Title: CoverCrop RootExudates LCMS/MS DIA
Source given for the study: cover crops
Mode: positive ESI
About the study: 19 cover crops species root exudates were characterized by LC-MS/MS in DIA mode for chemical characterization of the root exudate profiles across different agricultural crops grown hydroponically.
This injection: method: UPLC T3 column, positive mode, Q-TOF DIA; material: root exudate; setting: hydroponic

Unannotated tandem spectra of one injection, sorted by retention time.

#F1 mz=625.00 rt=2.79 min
> 375.126 ... 235
> 357.287 ... 97
> 289.090 ... 129
> 279.093 ... 129
> 275.110 ... 278
> 262.135 ... 129
> 261.131 ... 999
> 214.143 ... 150
> 204.139 ... 234
> 201.047 ... 118
> 192.139 ... 147
> 162.128 ... 267
> 160.112 ... 116
> 134.096 ... 233
> 121.089 ... 267
> 120.081 ... 97
> 91.055 ... 118
> 84.960 ... 121

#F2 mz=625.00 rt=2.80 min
> 375.126 ... 274
> 279.094 ... 121
> 275.111 ... 337
> 262.135 ... 139
> 261.131 ... 999
> 217.105 ... 80
> 214.143 ... 155
> 204.138 ... 176
> 201.047 ... 115
> 192.139 ... 111
> 162.128 ... 197
> 160.112 ... 103
> 134.097 ... 165
> 121.089 ... 211
> 120.081 ... 80
> 114.092 ... 81
> 91.055 ... 102
> 84.960 ... 111

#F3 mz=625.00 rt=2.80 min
> 375.126 ... 224
> 279.093 ... 128
> 275.110 ... 421
> 262.136 ... 127
> 261.131 ... 999
> 217.105 ... 92
> 214.144 ... 203
> 204.139 ... 107
> 201.047 ... 95
> 192.138 ... 76
> 162.128 ... 121
> 160.112 ... 87
> 134.097 ... 111
> 121.088 ... 142
> 120.081 ... 80
> 112.112 ... 77
> 91.054 ... 92
> 84.960 ... 95

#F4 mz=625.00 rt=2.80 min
> 375.126 ... 135
> 357.287 ... 73
> 350.085 ... 84
> 279.093 ... 119
> 275.111 ... 515
> 262.136 ... 112
> 261.131 ... 999
> 217.105 ... 106
> 214.144 ... 250
> 201.047 ... 97
> 162.128 ... 76
> 160.112 ... 73
> 134.096 ... 79
> 121.089 ... 100
> 120.082 ... 61
> 114.092 ... 69
> 91.055 ... 88
> 84.960 ... 90

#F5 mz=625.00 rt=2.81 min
> 407.188 ... 57
> 375.126 ... 67
> 350.085 ... 103
> 281.100 ... 59
> 279.093 ... 83
> 276.114 ... 58
> 275.110 ... 504
> 262.135 ... 121
> 261.131 ... 999
> 217.105 ... 97
> 214.144 ... 290
> 201.048 ... 75
> 160.113 ... 67
> 121.089 ... 77
> 120.081 ... 63
> 114.092 ... 62
> 91.054 ... 81
> 84.960 ... 81

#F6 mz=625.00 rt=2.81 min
> 350.086 ... 92
> 281.100 ... 62
> 279.093 ... 97
> 275.111 ... 366
> 262.135 ... 129
> 261.131 ... 999
> 217.104 ... 70
> 214.144 ... 250
> 201.047 ... 83
> 179.069 ... 56
> 160.112 ... 60
> 136.062 ... 62
> 121.089 ... 70
> 120.081 ... 54
> 112.112 ... 60
> 91.054 ... 88
> 84.960 ... 70
> 77.039 ... 57

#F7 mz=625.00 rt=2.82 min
> 407.189 ... 52
> 350.084 ... 66
> 281.100 ... 53
> 279.094 ... 82
> 275.111 ... 213
> 262.135 ... 125
> 261.131 ... 999
> 214.144 ... 149
> 201.048 ... 71
> 179.068 ... 59
> 160.112 ... 53
> 136.063 ... 54
> 121.090 ... 55
> 120.081 ... 51
> 114.093 ... 53
> 112.113 ... 51
> 91.054 ... 85
> 84.960 ... 67

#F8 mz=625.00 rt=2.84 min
> 279.093 ... 44
> 262.135 ... 121
> 261.132 ... 999
> 204.066 ... 105
> 172.040 ... 65
> 91.054 ... 42

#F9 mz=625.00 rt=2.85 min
> 407.188 ... 46
> 279.093 ... 60
> 262.135 ... 126
> 261.131 ... 999
> 204.066 ... 166
> 201.047 ... 57
> 176.070 ... 44
> 172.040 ... 106
> 160.112 ... 64
> 145.088 ... 46
> 123.081 ... 41
> 114.092 ... 52
> 91.054 ... 60
> 84.960 ... 53
> 77.039 ... 41

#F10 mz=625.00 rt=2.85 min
> 474.250 ... 69
> 407.190 ... 96
> 279.093 ... 120
> 262.136 ... 134
> 261.131 ... 999
> 204.066 ... 329
> 201.047 ... 102
> 176.071 ... 79
> 172.040 ... 178
> 160.112 ... 113
> 145.088 ... 91
> 123.080 ... 75
> 120.081 ... 61
> 114.092 ... 100
> 91.054 ... 96
> 84.960 ... 98
> 79.054 ... 62
> 77.039 ... 78

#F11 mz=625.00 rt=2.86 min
> 474.249 ... 141
> 407.189 ... 202
> 387.192 ... 128
> 328.190 ... 145
> 279.093 ... 240
> 262.136 ... 135
> 261.131 ... 999
> 204.066 ... 699
> 201.048 ... 224
> 176.069 ... 160
> 172.040 ... 484
> 160.112 ... 227
> 145.088 ... 174
> 123.081 ... 207
> 114.092 ... 189
> 91.054 ... 207
> 84.960 ... 202
> 77.039 ... 152

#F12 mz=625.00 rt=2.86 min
> 407.189 ... 245
> 328.190 ... 187
> 303.140 ... 190
> 279.093 ... 315
> 261.131 ... 498
> 239.090 ... 178
> 204.066 ... 999
> 201.047 ... 268
> 176.071 ... 226
> 172.040 ... 655
> 160.112 ... 236
> 145.089 ... 194
> 123.080 ... 249
> 114.092 ... 185
> 91.054 ... 258
> 84.960 ... 223
> 79.055 ... 168
> 77.039 ... 191

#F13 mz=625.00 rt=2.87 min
> 407.189 ... 199
> 393.248 ... 144
> 387.191 ... 150
> 328.190 ... 140
> 303.141 ... 204
> 279.094 ... 261
> 261.132 ... 176
> 239.090 ... 190
> 222.077 ... 147
> 204.066 ... 999
> 201.047 ... 232
> 176.072 ... 231
> 172.040 ... 653
> 123.081 ... 250
> 120.082 ... 144
> 91.054 ... 195
> 84.960 ... 181
> 77.039 ... 166

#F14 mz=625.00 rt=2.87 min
> 407.190 ... 180
> 393.247 ... 130
> 387.191 ... 124
> 303.141 ... 162
> 279.093 ... 213
> 239.089 ... 168
> 222.078 ... 131
> 205.071 ... 128
> 204.066 ... 999
> 201.046 ... 156
> 176.071 ... 207
> 172.039 ... 621
> 144.044 ... 142
> 123.081 ... 233
> 120.082 ... 125
> 91.054 ... 190
> 84.960 ... 159
> 77.039 ... 143

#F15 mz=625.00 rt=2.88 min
> 407.188 ... 179
> 393.246 ... 167
> 387.191 ... 147
> 350.085 ... 155
> 303.142 ... 135
> 279.094 ... 221
> 239.089 ... 176
> 222.077 ... 141
> 205.069 ... 126
> 204.066 ... 999
> 201.047 ... 217
> 176.070 ... 223
> 172.040 ... 619
> 144.045 ... 153
> 123.080 ... 213
> 91.054 ... 190
> 84.960 ... 179
> 77.039 ... 176

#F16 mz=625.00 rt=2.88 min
> 407.188 ... 227
> 393.247 ... 235
> 387.192 ... 212
> 350.086 ... 215
> 281.147 ... 157
> 279.092 ... 271
> 239.089 ... 224
> 222.077 ... 180
> 204.066 ... 999
> 201.047 ... 234
> 176.071 ... 216
> 172.040 ... 625
> 144.045 ... 174
> 123.081 ... 209
> 120.081 ... 183
> 91.055 ... 243
> 84.960 ... 230
> 77.039 ... 223

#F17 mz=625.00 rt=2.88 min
> 407.189 ... 360
> 393.247 ... 372
> 387.191 ... 407
> 350.085 ... 370
> 281.147 ... 304
> 279.094 ... 462
> 239.090 ... 313
> 222.077 ... 293
> 204.066 ... 999
> 201.047 ... 378
> 172.040 ... 586
> 162.054 ... 281
> 123.081 ... 288
> 121.088 ... 239
> 120.081 ... 241
> 91.054 ... 394
> 84.960 ... 314
> 77.039 ... 388

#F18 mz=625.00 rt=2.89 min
> 479.173 ... 512
> 407.188 ... 667
> 393.247 ... 820
> 387.191 ... 887
> 350.084 ... 606
> 281.146 ... 642
> 279.094 ... 762
> 239.090 ... 479
> 222.076 ... 490
> 204.067 ... 999
> 201.047 ... 624
> 172.039 ... 596
> 162.056 ... 573
> 123.081 ... 451
> 121.089 ... 423
> 91.055 ... 641
> 84.960 ... 572
> 77.039 ... 590

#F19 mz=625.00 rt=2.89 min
> 479.173 ... 726
> 407.188 ... 564
> 393.247 ... 754
> 387.192 ... 999
> 350.085 ... 659
> 328.191 ... 390
> 281.147 ... 484
> 279.093 ... 695
> 222.077 ... 516
> 204.067 ... 446
> 201.048 ... 670
> 162.055 ... 607
> 136.076 ... 437
> 123.081 ... 431
> 121.089 ... 415
> 91.054 ... 607
> 84.960 ... 538
> 77.039 ... 472

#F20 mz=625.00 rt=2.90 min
> 479.173 ... 791
> 407.189 ... 542
> 393.247 ... 661
> 387.192 ... 999
> 357.285 ... 338
> 350.084 ... 618
> 328.190 ... 424
> 279.092 ... 577
> 222.076 ... 472
> 201.048 ... 530
> 162.055 ... 592
> 158.096 ... 343
> 136.076 ... 394
> 123.080 ... 382
> 107.050 ... 340
> 91.054 ... 526
> 84.960 ... 448
> 77.039 ... 352

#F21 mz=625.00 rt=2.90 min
> 479.174 ... 503
> 407.189 ... 422
> 393.246 ... 582
> 387.191 ... 999
> 357.286 ... 346
> 350.085 ... 603
> 328.190 ... 394
> 293.100 ... 354
> 279.093 ... 628
> 222.076 ... 478
> 201.047 ... 500
> 162.055 ... 746
> 158.096 ... 360
> 136.076 ... 365
> 123.080 ... 372
> 121.065 ... 343
> 91.054 ... 480
> 84.960 ... 393

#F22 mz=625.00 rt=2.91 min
> 407.189 ... 375
> 393.247 ... 499
> 388.194 ... 296
> 387.192 ... 999
> 350.085 ... 592
> 328.190 ... 354
> 293.101 ... 336
> 279.093 ... 403
> 222.077 ... 461
> 201.047 ... 377
> 162.055 ... 639
> 158.096 ... 308
> 136.076 ... 337
> 123.082 ... 323
> 121.065 ... 314
> 107.050 ... 330
> 91.054 ... 389
> 84.960 ... 365

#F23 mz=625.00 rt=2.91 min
> 407.188 ... 326
> 393.247 ... 445
> 388.195 ... 260
> 387.191 ... 999
> 365.167 ... 260
> 350.085 ... 515
> 328.190 ... 301
> 293.100 ... 352
> 279.093 ... 368
> 222.076 ... 446
> 201.047 ... 328
> 162.055 ... 667
> 158.096 ... 281
> 136.076 ... 324
> 121.067 ... 357
> 96.045 ... 281
> 91.055 ... 349
> 84.960 ... 262

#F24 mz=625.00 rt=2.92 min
> 393.247 ... 343
> 388.196 ... 297
> 387.192 ... 999
> 350.085 ... 417
> 328.191 ... 312
> 293.100 ... 315
> 279.094 ... 344
> 222.077 ... 493
> 208.061 ... 253
> 201.048 ... 261
> 162.055 ... 669
> 158.096 ... 229
> 136.076 ... 284
> 121.066 ... 324
> 107.050 ... 264
> 96.045 ... 289
> 91.054 ... 279
> 84.960 ... 240

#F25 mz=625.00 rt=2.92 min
> 393.246 ... 199
> 388.196 ... 277
> 387.191 ... 999
> 350.084 ... 274
> 328.191 ... 329
> 300.123 ... 198
> 293.100 ... 229
> 279.093 ... 207
> 222.077 ... 449
> 208.061 ... 231
> 201.047 ... 166
> 163.039 ... 160
> 162.055 ... 648
> 136.076 ... 252
> 121.065 ... 284
> 107.050 ... 271
> 96.045 ... 240
> 91.054 ... 191

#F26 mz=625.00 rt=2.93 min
> 393.246 ... 150
> 388.195 ... 262
> 387.191 ... 999
> 350.085 ... 176
> 328.191 ... 249
> 328.118 ... 150
> 300.123 ... 222
> 293.099 ... 224
> 279.094 ... 123
> 222.076 ... 450
> 208.061 ... 261
> 162.055 ... 690
> 147.045 ... 154
> 136.076 ... 242
> 121.065 ... 302
> 107.049 ... 264
> 96.044 ... 158
> 91.054 ... 137

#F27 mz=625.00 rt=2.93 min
> 469.132 ... 140
> 393.247 ... 123
> 388.194 ... 244
> 387.191 ... 999
> 350.085 ... 166
> 328.191 ... 164
> 328.119 ... 142
> 300.123 ... 197
> 293.100 ... 269
> 222.076 ... 448
> 208.061 ... 244
> 162.055 ... 647
> 147.045 ... 150
> 136.076 ... 223
> 121.065 ... 280
> 107.050 ... 249
> 96.045 ... 112
> 91.055 ... 137

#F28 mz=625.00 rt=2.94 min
> 469.132 ... 209
> 393.247 ... 142
> 388.195 ... 253
> 387.192 ... 999
> 350.086 ... 187
> 328.191 ... 132
> 328.119 ... 146
> 300.123 ... 184
> 293.100 ... 386
> 222.077 ... 439
> 208.061 ... 248
> 162.055 ... 674
> 158.096 ... 141
> 147.045 ... 153
> 136.076 ... 217
> 121.065 ... 279
> 107.050 ... 239
> 91.054 ... 151

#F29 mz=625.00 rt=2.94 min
> 469.132 ... 290
> 393.247 ... 200
> 388.195 ... 271
> 387.191 ... 999
> 350.085 ... 287
> 300.123 ... 191
> 293.100 ... 491
> 279.093 ... 181
> 222.077 ... 445
> 208.060 ... 204
> 201.048 ... 159
> 162.055 ... 601
> 158.097 ... 231
> 136.076 ... 233
> 121.066 ... 276
> 120.045 ... 163
> 107.050 ... 248
> 91.054 ... 189

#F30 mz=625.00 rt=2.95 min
> 469.132 ... 330
> 393.247 ... 350
> 388.195 ... 300
> 387.192 ... 999
> 350.085 ... 560
> 293.100 ... 612
> 279.093 ... 325
> 222.076 ... 430
> 208.061 ... 226
> 201.047 ... 245
> 162.055 ... 584
> 158.096 ... 308
> 136.076 ... 286
> 121.065 ... 292
> 120.045 ... 288
> 107.050 ... 296
> 91.055 ... 352
> 84.960 ... 284
